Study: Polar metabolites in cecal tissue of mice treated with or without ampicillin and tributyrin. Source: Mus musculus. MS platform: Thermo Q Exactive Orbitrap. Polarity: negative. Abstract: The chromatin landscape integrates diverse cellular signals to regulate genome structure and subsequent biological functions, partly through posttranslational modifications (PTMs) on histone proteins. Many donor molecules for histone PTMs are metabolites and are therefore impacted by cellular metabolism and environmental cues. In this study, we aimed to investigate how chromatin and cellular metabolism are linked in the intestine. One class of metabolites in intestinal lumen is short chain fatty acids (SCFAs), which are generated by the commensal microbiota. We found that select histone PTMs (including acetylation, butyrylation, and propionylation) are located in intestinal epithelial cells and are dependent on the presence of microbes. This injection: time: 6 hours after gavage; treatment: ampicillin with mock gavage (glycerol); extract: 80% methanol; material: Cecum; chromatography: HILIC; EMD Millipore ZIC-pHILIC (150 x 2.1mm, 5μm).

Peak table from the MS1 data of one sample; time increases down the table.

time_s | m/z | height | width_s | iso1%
291 | 285.126 | 7.3e4 | 9 | -
291 | 243.124 | 7.0e4 | 7 | -
291 | 169.087 | 6.8e4 | 9 | -
291 | 127.040 | 5.7e4 | 9 | -
291 | 353.233 | 5.7e4 | 7 | -
291 | 170.082 | 5.6e4 | 5 | -
291 | 369.228 | 5.6e4 | 9 | -
291 | 113.024 | 5.5e4 | 48 | -
291 | 191.093 | 5.3e4 | 13 | -
291 | 208.986 | 5.0e4 | 7 | -
291 | 206.082 | 3.8e4 | 9 | -
291 | 140.072 | 3.8e4 | 9 | -
291 | 492.346 | 3.2e5 | 13 | 28
291 | 466.294 | 2.1e5 | 9 | 26
291 | 474.263 | 2.0e5 | 7 | -
291 | 450.298 | 1.7e5 | 7 | 33
291 | 526.315 | 1.6e5 | 9 | -
291 | 511.183 | 1.6e5 | 7 | -
291 | 607.350 | 1.4e5 | 9 | 62
291 | 664.420 | 1.2e5 | 9 | -
291 | 461.288 | 1.1e5 | 7 | -
291 | 751.434 | 1.1e5 | 7 | -
291 | 595.385 | 1.0e5 | 13 | -
291 | 447.312 | 9.7e4 | 9 | -
291 | 520.377 | 8.7e4 | 11 | -
291 | 536.267 | 7.7e4 | 14 | -
291 | 621.364 | 6.7e4 | 7 | -
291 | 744.519 | 5.9e4 | 29 | -
291 | 692.451 | 5.7e4 | 9 | -
291 | 755.441 | 5.6e4 | 7 | -
291 | 445.296 | 4.9e4 | 7 | -
291 | 548.408 | 4.4e4 | 11 | -
291 | 580.362 | 3.6e4 | 20 | -
293 | 342.088 | 2.2e5 | 9 | -
293 | 135.045 | 1.4e5 | 11 | -
293 | 97.066 | 1.3e5 | 13 | -
293 | 200.078 | 1.3e5 | 7 | -
293 | 60.977 | 1.3e5 | 31 | -
293 | 349.002 | 1.2e5 | 9 | -
293 | 236.093 | 7.4e4 | 5 | -
293 | 784.514 | 2.8e5 | 36 | 42
293 | 621.305 | 2.5e5 | 9 | 21
293 | 643.289 | 2.1e5 | 9 | 34
293 | 496.305 | 2.0e5 | 9 | -
293 | 561.251 | 1.9e5 | 22 | 35
293 | 758.498 | 1.6e5 | 27 | 33
293 | 513.289 | 1.4e5 | 11 | -
293 | 596.292 | 1.2e5 | 9 | -
293 | 494.362 | 1.0e5 | 13 | -
293 | 842.592 | 9.6e4 | 48 | -
293 | 809.517 | 8.1e4 | 9 | -
293 | 633.401 | 7.7e4 | 11 | -
293 | 635.379 | 7.4e4 | 11 | -
293 | 782.499 | 7.3e4 | 38 | -
293 | 775.534 | 5.7e4 | 11 | -
293 | 617.273 | 5.2e4 | 7 | -
293 | 578.348 | 3.8e4 | 11 | -
294 | 60.931 | 3.5e4 | 20 | -
295 | 723.493 | 6.6e4 | 20 | -
295 | 696.470 | 4.2e4 | 33 | -
295 | 669.451 | 3.8e4 | 24 | -
295 | 559.168 | 3.7e4 | 9 | -
295 | 817.579 | 3.4e4 | 22 | -
296 | 287.088 | 2.1e5 | 13 | -
296 | 175.061 | 1.5e5 | 22 | -
296 | 214.145 | 1.5e5 | 11 | -
296 | 61.008 | 1.4e5 | 9 | -
296 | 177.078 | 5.9e4 | 22 | -
296 | 197.057 | 4.0e4 | 9 | -
297 | 674.485 | 7.0e4 | 48 | -
297 | 806.499 | 5.5e4 | 5 | -
297 | 824.546 | 4.3e4 | 37 | 44
298 | 91.030 | 3.1e5 | 14 | -
298 | 241.083 | 2.9e5 | 11 | 10
298 | 137.036 | 1.1e5 | 26 | -
298 | 60.978 | 8.3e4 | 7 | -
298 | 163.025 | 4.3e4 | 11 | -
298 | 160.063 | 3.5e4 | 20 | -
298 | 80.026 | 3.4e4 | 22 | -
298 | 833.610 | 3.6e4 | 72 | -
300 | 277.060 | 4.3e4 | 9 | -
300 | 84.020 | 3.9e4 | 24 | -
300 | 844.608 | 3.5e4 | 35 | -
302 | 139.051 | 4.3e4 | 63 | -
304 | 116.929 | 2.2e5 | 33 | -
304 | 114.056 | 7.8e4 | 398 | -
304 | 174.078 | 4.0e4 | 17 | -
304 | 76.970 | 3.9e4 | 43 | -
304 | 152.047 | 3.5e4 | 27 | -
304 | 158.047 | 3.5e4 | 20 | -
304 | 843.559 | 5.6e4 | 61 | -
304 | 657.487 | 4.2e4 | 41 | -
305 | 61.008 | 1.4e5 | 20 | -
307 | 136.052 | 2.1e5 | 22 | -
307 | 122.036 | 1.7e5 | 15 | -
307 | 96.009 | 1.5e5 | 209 | -
307 | 93.010 | 1.1e5 | 11 | -
307 | 135.031 | 6.8e4 | 20 | -
307 | 162.078 | 6.2e4 | 20 | -
307 | 108.040 | 5.4e4 | 20 | -
307 | 119.061 | 5.3e4 | 22 | -
307 | 120.020 | 4.8e4 | 33 | -
307 | 158.072 | 4.7e4 | 18 | -
307 | 184.063 | 4.7e4 | 17 | -
307 | 200.094 | 4.5e4 | 29 | -
307 | 190.073 | 4.3e4 | 22 | -
307 | 127.015 | 4.2e4 | 43 | -
307 | 148.063 | 3.9e4 | 20 | -
307 | 146.055 | 3.7e4 | 24 | -
307 | 117.020 | 3.7e4 | 20 | -
307 | 117.929 | 3.6e4 | 31 | -
307 | 79.030 | 3.5e4 | 44 | -
307 | 160.052 | 3.4e4 | 28 | -
307 | 137.083 | 3.4e4 | 26 | -
308 | 870.587 | 7.0e4 | 74 | -
308 | 776.549 | 6.2e4 | 59 | -
309 | 111.009 | 1.7e5 | 11 | -
310 | 775.548 | 3.7e4 | 59 | -
311 | 93.009 | 6.9e4 | 9 | -
311 | 95.986 | 5.7e4 | 55 | -
311 | 772.527 | 5.4e4 | 74 | 63
311 | 845.575 | 4.9e4 | 63 | -
311 | 741.528 | 4.7e4 | 76 | -
313 | 60.978 | 1.2e5 | 7 | -
313 | 723.519 | 8.5e4 | 59 | -
313 | 774.544 | 6.7e4 | 72 | -
313 | 871.592 | 4.1e4 | 70 | -
315 | 97.030 | 4.1e4 | 55 | -
317 | 166.054 | 3.0e5 | 33 | -
317 | 114.936 | 1.6e5 | 28 | -
317 | 115.076 | 1.2e5 | 88 | -
317 | 103.999 | 3.6e4 | 101 | -
317 | 657.332 | 4.2e4 | 32 | -
318 | 111.009 | 2.1e5 | 9 | -
319 | 778.577 | 4.2e4 | 78 | -
320 | 93.009 | 7.8e4 | 7 | -
320 | 434.978 | 3.5e4 | 24 | -
321 | 633.139 | 6.9e4 | 24 | 34
322 | 60.977 | 1.5e5 | 15 | -
322 | 242.070 | 3.8e4 | 17 | -
323 | 461.997 | 2.0e5 | 24 | 15
323 | 512.943 | 6.0e4 | 24 | -
324 | 143.035 | 1.9e5 | 9 | -
324 | 72.989 | 1.8e5 | 13 | -
324 | 430.984 | 9.4e4 | 20 | -
324 | 241.574 | 8.1e4 | 30 | -
324 | 99.045 | 5.6e4 | 15 | -
324 | 325.202 | 5.5e4 | 13 | -
324 | 447.003 | 6.5e4 | 20 | 15
324 | 791.022 | 5.3e4 | 15 | -
324 | 749.115 | 4.8e4 | 19 | -
324 | 797.014 | 3.7e4 | 15 | -
326 | 399.001 | 2.5e5 | 22 | 17
326 | 432.981 | 1.1e5 | 20 | -
326 | 483.152 | 1.4e5 | 24 | 25
326 | 793.020 | 9.9e4 | 17 | 36
326 | 635.136 | 7.7e4 | 22 | 21
326 | 587.035 | 4.9e4 | 26 | -
328 | 157.051 | 2.3e5 | 13 | -
328 | 93.009 | 7.9e4 | 6 | -
328 | 152.046 | 4.1e4 | 11 | -
328 | 744.118 | 3.6e5 | 19 | 33
328 | 748.112 | 1.5e5 | 19 | -
328 | 461.004 | 9.3e4 | 24 | -
328 | 459.007 | 9.2e4 | 26 | -
328 | 514.940 | 5.0e4 | 28 | -
328 | 477.104 | 4.5e4 | 24 | -
330 | 241.072 | 2.9e5 | 26 | -
330 | 131.036 | 1.8e5 | 22 | -
330 | 202.108 | 1.8e5 | 32 | -
330 | 122.036 | 1.7e5 | 11 | -
330 | 61.008 | 1.4e5 | 13 | -
330 | 261.134 | 1.3e5 | 17 | -
330 | 90.010 | 9.5e4 | 28 | -
330 | 270.125 | 8.3e4 | 20 | -
330 | 60.978 | 7.4e4 | 9 | -
330 | 172.063 | 7.3e4 | 30 | -
330 | 123.020 | 5.9e4 | 28 | -
330 | 108.040 | 5.7e4 | 11 | -
330 | 113.061 | 5.6e4 | 13 | -
330 | 116.025 | 5.5e4 | 20 | -
330 | 94.041 | 5.3e4 | 19 | -
330 | 135.031 | 4.9e4 | 13 | -
330 | 162.079 | 4.8e4 | 13 | -
330 | 116.035 | 4.2e4 | 79 | -
330 | 146.055 | 3.7e4 | 11 | -
330 | 749.012 | 1.8e5 | 11 | 27
330 | 446.010 | 1.0e5 | 20 | -
330 | 617.274 | 1.0e5 | 24 | 35
330 | 544.963 | 6.7e4 | 20 | -
330 | 613.032 | 4.7e4 | 17 | -
330 | 589.031 | 4.7e4 | 26 | 22
330 | 615.029 | 4.1e4 | 17 | -
331 | 142.958 | 2.1e5 | 28 | -
331 | 150.067 | 1.4e5 | 42 | -
331 | 186.078 | 1.1e5 | 35 | -
331 | 173.998 | 1.1e5 | 11 | -
331 | 198.078 | 7.3e4 | 13 | -
331 | 144.955 | 7.0e4 | 30 | -
331 | 213.089 | 6.8e4 | 9 | -
331 | 177.078 | 6.0e4 | 29 | -
331 | 174.079 | 5.3e4 | 11 | -
331 | 269.045 | 5.2e4 | 19 | -
331 | 166.062 | 4.9e4 | 17 | -
331 | 200.094 | 4.5e4 | 11 | -
331 | 119.061 | 4.4e4 | 18 | -
331 | 210.078 | 4.2e4 | 11 | -
331 | 184.063 | 3.8e4 | 11 | -
331 | 158.072 | 3.8e4 | 17 | -
331 | 133.041 | 3.5e4 | 41 | -
333 | 61.008 | 1.2e5 | 6 | -
333 | 206.082 | 4.8e4 | 18 | -
334 | 454.290 | 9.6e4 | 71 | -
334 | 665.283 | 4.5e4 | 24 | -
334 | 522.119 | 4.2e4 | 22 | -
335 | 72.989 | 1.7e5 | 24 | -
335 | 236.093 | 1.3e5 | 20 | -
335 | 234.064 | 8.1e4 | 18 | -
335 | 217.018 | 4.9e4 | 18 | -
335 | 158.047 | 3.9e4 | 18 | -
335 | 60.931 | 3.5e4 | 17 | -
336 | 517.229 | 1.1e5 | 28 | -
337 | 247.072 | 5.3e4 | 22 | -
337 | 233.039 | 5.2e4 | 20 | -
337 | 453.286 | 3.5e5 | 73 | -
337 | 522.284 | 3.1e5 | 26 | 27
337 | 507.223 | 5.8e4 | 20 | -
337 | 469.136 | 4.3e4 | 24 | 32
339 | 172.098 | 8.7e4 | 26 | -
339 | 520.268 | 6.3e4 | 26 | 31
341 | 159.103 | 1.1e5 | 18 | -
341 | 227.093 | 8.7e4 | 13 | -
341 | 322.123 | 5.5e4 | 22 | -
341 | 507.151 | 5.2e4 | 20 | -
341 | 569.274 | 5.0e4 | 22 | 27
341 | 593.274 | 3.9e4 | 20 | 33
341 | 485.327 | 3.8e4 | 18 | -
343 | 136.052 | 1.9e5 | 18 | -
343 | 114.936 | 1.5e5 | 15 | -
343 | 93.009 | 8.8e4 | 18 | -
343 | 97.005 | 5.6e4 | 31 | -
343 | 160.052 | 4.5e4 | 13 | -
343 | 119.025 | 4.1e4 | 6 | -
343 | 135.056 | 4.0e4 | 7 | -
343 | 110.044 | 4.0e4 | 65 | -
343 | 133.060 | 3.7e4 | 29 | -
343 | 609.364 | 5.0e4 | 22 | -
344 | 97.066 | 1.4e5 | 22 | -
344 | 360.239 | 5.3e4 | 17 | -
345 | 572.327 | 1.2e5 | 22 | 31
346 | 60.978 | 1.1e5 | 11 | -
346 | 194.061 | 6.4e4 | 20 | -
346 | 138.056 | 5.2e4 | 22 | -
347 | 536.267 | 1.0e5 | 20 | 35
347 | 593.188 | 4.9e4 | 18 | -
348 | 61.008 | 1.4e5 | 15 | -
348 | 200.129 | 5.0e4 | 9 | -
348 | 217.072 | 4.0e4 | 35 | -
348 | 137.083 | 3.5e4 | 37 | -
348 | 528.264 | 1.0e5 | 47 | 35
348 | 552.240 | 5.1e4 | 22 | -
350 | 69.009 | 1.3e5 | 11 | -
350 | 519.244 | 7.6e4 | 24 | 35
350 | 725.373 | 7.5e4 | 26 | -
352 | 91.030 | 3.4e5 | 22 | -
352 | 66.010 | 2.1e5 | 13 | -
352 | 86.025 | 1.5e5 | 256 | -
352 | 131.071 | 1.3e5 | 24 | -
352 | 122.036 | 1.2e5 | 11 | -
352 | 93.009 | 8.2e4 | 9 | -
352 | 84.020 | 6.0e4 | 11 | -
352 | 120.020 | 5.3e4 | 18 | -
352 | 570.310 | 8.5e4 | 24 | 41
354 | 96.960 | 1.6e5 | 22 | -
354 | 282.252 | 3.4e4 | 125 | -
354 | 868.572 | 3.6e4 | 72 | -
355 | 204.981 | 1.3e5 | 13 | -
355 | 61.009 | 1.3e5 | 7 | -
355 | 273.128 | 7.4e4 | 15 | -
355 | 377.197 | 4.7e4 | 18 | -
355 | 277.135 | 4.5e4 | 13 | -
355 | 309.643 | 4.4e4 | 11 | -
356 | 765.444 | 2.9e5 | 26 | 43
356 | 513.272 | 6.3e4 | 30 | -
356 | 723.493 | 3.8e4 | 46 | -
357 | 102.056 | 2.7e5 | 11 | -
357 | 60.978 | 1.1e5 | 6 | -
357 | 208.986 | 1.1e5 | 26 | -
357 | 151.013 | 9.7e4 | 17 | -
357 | 111.058 | 9.5e4 | 15 | -
357 | 110.982 | 8.6e4 | 9 | -
357 | 125.024 | 5.2e4 | 35 | -
357 | 169.051 | 3.9e4 | 22 | -
357 | 211.084 | 3.8e4 | 63 | -
357 | 194.989 | 3.4e4 | 7 | -
358 | 600.049 | 5.4e4 | 11 | -
358 | 602.046 | 4.3e4 | 15 | 37
359 | 204.034 | 2.4e5 | 13 | 13
359 | 216.070 | 8.9e4 | 39 | -
359 | 117.929 | 5.4e4 | 22 | -
359 | 133.002 | 4.6e4 | 11 | -
359 | 126.936 | 4.1e4 | 19 | -
359 | 793.439 | 1.0e5 | 26 | 47
361 | 114.936 | 1.5e5 | 28 | -
361 | 60.978 | 1.2e5 | 15 | -
361 | 210.983 | 4.5e4 | 13 | -
361 | 85.004 | 3.6e4 | 63 | -
361 | 76.970 | 3.5e4 | 22 | -
361 | 631.386 | 2.6e5 | 34 | 39
363 | 229.039 | 8.1e4 | 19 | -
363 | 74.025 | 7.9e4 | 253 | -
363 | 236.005 | 6.1e4 | 40 | -
363 | 625.360 | 6.6e4 | 24 | 41
365 | 72.989 | 2.4e5 | 15 | -
365 | 364.997 | 1.5e5 | 11 | -
365 | 142.026 | 1.4e5 | 11 | -
365 | 61.008 | 1.3e5 | 8 | -
365 | 146.072 | 8.7e4 | 27 | -
365 | 135.068 | 6.4e4 | 25 | -
365 | 187.062 | 5.7e4 | 36 | -
365 | 94.041 | 5.6e4 | 27 | -
365 | 135.031 | 5.4e4 | 13 | -
365 | 128.018 | 4.7e4 | 22 | -
365 | 190.966 | 4.2e4 | 19 | -
365 | 126.002 | 4.1e4 | 22 | -
365 | 166.062 | 3.7e4 | 48 | -
365 | 119.025 | 3.5e4 | 47 | -
365 | 141.019 | 3.4e4 | 52 | -
367 | 117.056 | 3.0e5 | 26 | -
367 | 269.046 | 1.2e5 | 17 | -
367 | 93.010 | 9.5e4 | 11 | -
367 | 215.050 | 4.1e4 | 46 | -
367 | 101.036 | 3.7e4 | 21 | -
367 | 139.051 | 3.5e4 | 21 | -
367 | 79.030 | 3.4e4 | 23 | -
369 | 581.334 | 1.1e5 | 21 | 35
370 | 129.056 | 1.4e5 | 35 | -
370 | 61.008 | 1.1e5 | 6 | -
370 | 213.089 | 4.3e4 | 31 | -
370 | 263.044 | 4.1e4 | 13 | -
372 | 227.067 | 1.8e5 | 17 | 12
372 | 220.065 | 1.5e5 | 19 | -
372 | 158.082 | 9.8e4 | 30 | -
372 | 273.073 | 8.7e4 | 19 | -
372 | 297.127 | 8.0e4 | 17 | -
373 | 595.262 | 3.8e4 | 15 | 42
374 | 93.010 | 7.4e4 | 11 | -
374 | 220.018 | 6.0e4 | 29 | -
374 | 119.976 | 5.3e4 | 21 | -
374 | 185.083 | 3.9e4 | 31 | -
376 | 129.056 | 1.5e5 | 27 | -
376 | 60.978 | 1.1e5 | 10 | -
376 | 333.029 | 1.1e5 | 23 | 13
376 | 194.013 | 1.0e5 | 36 | -
376 | 192.067 | 6.6e4 | 23 | -
376 | 297.629 | 3.5e4 | 13 | -
378 | 111.009 | 2.9e5 | 21 | -
378 | 72.990 | 1.5e5 | 25 | -
378 | 61.009 | 1.3e5 | 10 | -
378 | 85.066 | 1.1e5 | 19 | -
378 | 59.971 | 6.3e4 | 23 | -
378 | 288.113 | 4.5e4 | 17 | -
378 | 60.931 | 3.8e4 | 15 | -
378 | 579.318 | 3.6e4 | 23 | -
378 | 461.110 | 3.5e4 | 17 | 27
380 | 191.058 | 5.4e4 | 34 | -
380 | 179.038 | 4.5e4 | 23 | -
380 | 152.046 | 4.2e4 | 27 | -
380 | 135.031 | 4.0e4 | 14 | -
382 | 241.119 | 9.9e4 | 15 | -
382 | 177.078 | 6.3e4 | 27 | -
382 | 133.060 | 3.5e4 | 33 | -
382 | 137.047 | 3.4e4 | 8 | -
382 | 567.318 | 5.1e4 | 17 | 33
382 | 621.269 | 4.8e4 | 17 | -
384 | 287.612 | 1.5e5 | 15 | -
384 | 407.280 | 1.1e5 | 70 | -
384 | 797.461 | 6.5e4 | 33 | 21
384 | 554.327 | 4.7e4 | 27 | -
384 | 570.323 | 4.4e4 | 33 | 30
386 | 111.009 | 2.8e5 | 10 | -
386 | 60.977 | 1.4e5 | 15 | -
386 | 61.008 | 1.1e5 | 12 | -
386 | 93.010 | 8.9e4 | 8 | -
386 | 552.312 | 5.9e4 | 25 | -
388 | 190.054 | 2.7e5 | 19 | -
388 | 288.619 | 2.4e5 | 17 | 37
388 | 188.093 | 2.2e5 | 21 | -
388 | 578.247 | 4.2e4 | 43 | -
388 | 657.391 | 3.6e4 | 17 | 37
390 | 511.328 | 6.2e4 | 25 | -
392 | 114.936 | 1.1e5 | 14 | -
392 | 269.046 | 1.1e5 | 17 | 18
392 | 156.067 | 4.4e4 | 103 | -
392 | 546.287 | 4.1e4 | 15 | 28
393 | 82.041 | 3.5e5 | 8 | -
393 | 210.008 | 3.3e5 | 21 | -
393 | 60.978 | 1.3e5 | 8 | -
393 | 241.996 | 7.7e4 | 12 | -
395 | 99.009 | 2.5e5 | 129 | -
